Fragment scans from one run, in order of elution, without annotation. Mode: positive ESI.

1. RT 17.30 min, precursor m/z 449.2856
Strong (> 30 %): 449.290. Medium (5–30 %): 59.063. Weak (≤ 5 %): 102.127 361.035.

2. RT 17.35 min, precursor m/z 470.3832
Strong (> 30 %): 470.385. Medium (5–30 %): 88.114. Weak (≤ 5 %): 410.011.

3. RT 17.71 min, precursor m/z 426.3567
Strong (> 30 %): 88.113 426.359. Medium (5–30 %): 100.115 116.144 245.922 336.864.

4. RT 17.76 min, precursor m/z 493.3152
Strong (> 30 %): 493.312. Medium (5–30 %): 102.129 103.132 388.946. Weak (≤ 5 %): 310.884 312.883 329.000 345.055 360.998 361.066 372.898 388.992 389.137 392.242 405.038 405.058 414.846 432.973 435.239 474.877 475.020.

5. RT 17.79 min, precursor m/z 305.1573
Strong (> 30 %): 222.966 305.159. Medium (5–30 %): 244.909 260.907. Weak (≤ 5 %): 64.980 88.112 157.017 160.914 184.979.

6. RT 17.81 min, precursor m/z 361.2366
Strong (> 30 %): 240.987 256.999 300.992 361.237. Medium (5–30 %): 105.043 128.950 128.964 164.074 240.903 256.844 256.875 256.936 274.162 275.918 278.954 282.921 300.840 300.891 300.918 300.938 300.955 301.068 317.032 344.152. Weak (≤ 5 %): 98.974 198.967 222.887 226.899 238.920 256.911.

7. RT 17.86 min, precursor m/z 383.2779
Strong (> 30 %): 89.120 130.931 142.937 158.901 164.921 172.980 271.165 284.858 322.904 322.924 322.978 323.011 348.981 383.274. Medium (5–30 %): 88.114 112.925 129.072 218.917 262.874 262.885 279.021 322.828 338.993 339.010.

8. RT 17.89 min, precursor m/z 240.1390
Strong (> 30 %): 127.087 195.123 223.117 240.140. Medium (5–30 %): 73.032 198.090. Weak (≤ 5 %): 89.060 89.119.

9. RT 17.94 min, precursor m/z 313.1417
Strong (> 30 %): 91.056 149.022 205.085 234.894. Medium (5–30 %): 121.028 183.100 184.106 239.067 253.005 268.144 296.189.

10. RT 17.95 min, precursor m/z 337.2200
Strong (> 30 %): 216.950. Medium (5–30 %): 256.964 276.874 277.006. Weak (≤ 5 %): 154.933.

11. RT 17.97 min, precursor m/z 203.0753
Strong (> 30 %): 82.999 101.009 143.019 143.055.

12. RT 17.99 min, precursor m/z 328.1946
Strong (> 30 %): 98.984 133.085 283.179 311.174. Medium (5–30 %): 73.033 88.110 89.060 153.067 153.076 174.998 175.994 205.108 215.019 223.950 227.100 252.003 252.050. Weak (≤ 5 %): 131.083 176.002.

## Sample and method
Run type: pooled QC
Method: QTOF positive mode
Study: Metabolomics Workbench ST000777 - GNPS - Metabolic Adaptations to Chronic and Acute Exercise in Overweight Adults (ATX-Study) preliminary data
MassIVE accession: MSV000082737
